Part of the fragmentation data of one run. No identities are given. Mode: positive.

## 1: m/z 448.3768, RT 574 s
133.087 : 71, 210.220 : 59, 228.270 : 63, 245.121 : 59, 256.296 : 60, 346.189 : 60, 393.241 : 78, 406.330 : 100, 407.332 : 69, 446.523 : 58

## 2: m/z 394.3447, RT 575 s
120.080 : 9, 151.075 : 11, 163.114 : 9, 164.121 : 10, 178.099 : 10, 189.010 : 12, 229.049 : 9, 252.100 : 14, 348.812 : 10, 394.346 : 100

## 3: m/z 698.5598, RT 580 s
164.007 : 12, 165.118 : 13, 167.101 : 12, 171.061 : 12, 260.166 : 100, 264.263 : 22, 345.010 : 13, 462.379 : 16, 511.555 : 14, 518.496 : 15

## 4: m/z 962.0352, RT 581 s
246.177 : 2, 391.324 : 2, 480.517 : 11, 481.516 : 8, 482.530 : 100, 483.535 : 34, 484.536 : 6, 510.561 : 3, 511.568 : 3, 524.575 : 3

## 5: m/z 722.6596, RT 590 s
184.074 : 100, 466.533 : 60, 482.530 : 35, 510.565 : 18, 542.490 : 19, 577.520 : 33, 578.522 : 61, 579.528 : 43, 666.482 : 19, 722.659 : 19

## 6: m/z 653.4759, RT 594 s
124.090 : 13, 172.079 : 13, 264.271 : 52, 265.273 : 23, 282.277 : 15, 283.286 : 15, 286.315 : 24, 317.212 : 20, 483.538 : 16, 653.476 : 100

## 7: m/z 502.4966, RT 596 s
120.113 : 18, 174.056 : 15, 175.041 : 14, 238.798 : 18, 261.156 : 15, 300.205 : 14, 301.250 : 14, 305.126 : 14, 500.518 : 93, 502.499 : 100

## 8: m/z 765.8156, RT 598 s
164.006 : 29, 184.075 : 58, 260.166 : 27, 286.181 : 100, 288.197 : 81, 480.515 : 65, 481.519 : 22, 482.529 : 29, 510.564 : 25, 627.537 : 23

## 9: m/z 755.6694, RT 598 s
184.074 : 100, 274.149 : 5, 274.180 : 19, 275.762 : 5, 276.160 : 32, 277.163 : 6, 482.537 : 6, 510.569 : 5, 694.536 : 5, 697.472 : 6

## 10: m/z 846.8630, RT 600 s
226.953 : 10, 466.537 : 37, 467.533 : 10, 480.514 : 19, 481.512 : 19, 482.528 : 100, 483.534 : 43, 484.533 : 21, 510.559 : 34, 511.564 : 27

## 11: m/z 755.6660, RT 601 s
146.983 : 7, 184.073 : 100, 274.181 : 18, 276.160 : 55, 277.163 : 16, 466.542 : 8, 482.526 : 17, 697.469 : 5, 698.500 : 6, 753.672 : 7

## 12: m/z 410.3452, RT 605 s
119.975 : 14, 121.099 : 14, 127.053 : 14, 128.018 : 13, 213.158 : 14, 222.128 : 14, 281.115 : 14, 396.187 : 14, 408.325 : 11, 410.344 : 100

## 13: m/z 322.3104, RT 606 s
110.058 : 9, 131.088 : 10, 143.085 : 11, 175.064 : 10, 191.073 : 9, 208.170 : 8, 211.175 : 10, 279.275 : 8, 280.139 : 8, 322.310 : 100

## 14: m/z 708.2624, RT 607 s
184.073 : 68, 260.162 : 20, 287.186 : 15, 333.066 : 16, 482.533 : 45, 483.539 : 21, 510.562 : 17, 667.240 : 100, 668.241 : 46, 669.227 : 45

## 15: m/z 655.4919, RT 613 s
147.129 : 15, 187.100 : 14, 260.164 : 52, 319.233 : 19, 335.261 : 17, 339.285 : 20, 375.249 : 25, 375.326 : 19, 396.420 : 17, 655.490 : 100

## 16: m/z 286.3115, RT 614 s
146.059 : 24, 147.066 : 9, 174.054 : 12, 175.063 : 100, 176.070 : 10, 186.054 : 33, 187.060 : 9, 188.071 : 22, 189.081 : 10, 200.070 : 11

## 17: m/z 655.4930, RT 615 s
120.058 : 10, 149.133 : 14, 258.152 : 10, 260.164 : 39, 288.195 : 10, 335.219 : 10, 377.262 : 12, 382.267 : 10, 652.445 : 11, 655.492 : 100

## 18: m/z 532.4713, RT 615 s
158.079 : 25, 226.248 : 22, 273.164 : 21, 274.180 : 31, 286.315 : 21, 525.216 : 24, 529.556 : 32, 530.419 : 21, 530.512 : 26, 532.471 : 100

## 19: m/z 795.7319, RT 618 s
252.267 : 4, 258.150 : 8, 260.165 : 100, 261.167 : 24, 262.168 : 6, 314.330 : 3, 510.564 : 13, 511.567 : 5, 536.580 : 6, 656.492 : 4

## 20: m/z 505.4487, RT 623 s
146.984 : 52, 149.137 : 62, 223.095 : 50, 254.285 : 100, 282.309 : 70, 286.306 : 53, 301.150 : 49, 437.526 : 51, 487.456 : 55, 490.535 : 85

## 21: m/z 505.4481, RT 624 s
161.133 : 85, 183.059 : 50, 256.261 : 64, 258.275 : 59, 282.311 : 100, 284.302 : 57, 286.314 : 59, 307.224 : 64, 490.538 : 68, 503.428 : 50

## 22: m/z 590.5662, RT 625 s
109.106 : 24, 264.269 : 100, 487.412 : 25, 528.222 : 23, 572.530 : 29, 587.469 : 24, 587.541 : 28, 588.478 : 23, 588.558 : 35, 590.564 : 91

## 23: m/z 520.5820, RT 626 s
254.281 : 33, 256.263 : 31, 260.163 : 45, 264.273 : 22, 268.307 : 35, 272.302 : 20, 282.278 : 26, 479.420 : 68, 482.526 : 47, 520.583 : 100

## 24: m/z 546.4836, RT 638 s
137.135 : 12, 149.096 : 11, 149.139 : 12, 161.016 : 12, 251.233 : 11, 302.272 : 12, 320.289 : 12, 403.081 : 11, 532.542 : 11, 546.479 : 100

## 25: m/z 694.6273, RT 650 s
133.098 : 13, 164.070 : 12, 325.314 : 12, 327.198 : 15, 355.268 : 13, 362.339 : 13, 510.564 : 14, 539.593 : 18, 597.866 : 15, 694.629 : 100

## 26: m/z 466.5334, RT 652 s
138.102 : 16, 158.071 : 13, 193.150 : 14, 240.142 : 14, 242.238 : 13, 254.285 : 14, 260.167 : 16, 389.061 : 13, 451.526 : 13, 466.534 : 100

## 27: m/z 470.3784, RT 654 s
151.146 : 10, 244.126 : 10, 263.197 : 13, 305.259 : 11, 325.303 : 10, 455.332 : 10, 467.540 : 18, 467.901 : 11, 468.813 : 10, 470.377 : 100

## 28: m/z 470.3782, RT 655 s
179.106 : 6, 207.102 : 7, 258.270 : 5, 301.136 : 6, 383.047 : 6, 390.431 : 6, 403.073 : 6, 426.190 : 6, 447.805 : 6, 470.379 : 100

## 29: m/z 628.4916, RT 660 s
263.237 : 5, 269.298 : 5, 277.068 : 5, 313.270 : 10, 337.278 : 7, 560.503 : 100, 561.505 : 43, 562.507 : 20, 626.420 : 5, 626.571 : 5

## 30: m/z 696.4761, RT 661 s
133.085 : 9, 264.267 : 10, 325.310 : 10, 560.504 : 100, 561.505 : 32, 562.503 : 11, 639.498 : 10, 693.600 : 11, 694.630 : 76, 694.758 : 12

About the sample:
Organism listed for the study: Pseudomonas aeruginosa group
Mass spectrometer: maXis
Sample: material: sputum culture in artificial CF medium; setting: pH 7.5; health: cystic fibrosis
Project: WinCF pH Experiments
MassIVE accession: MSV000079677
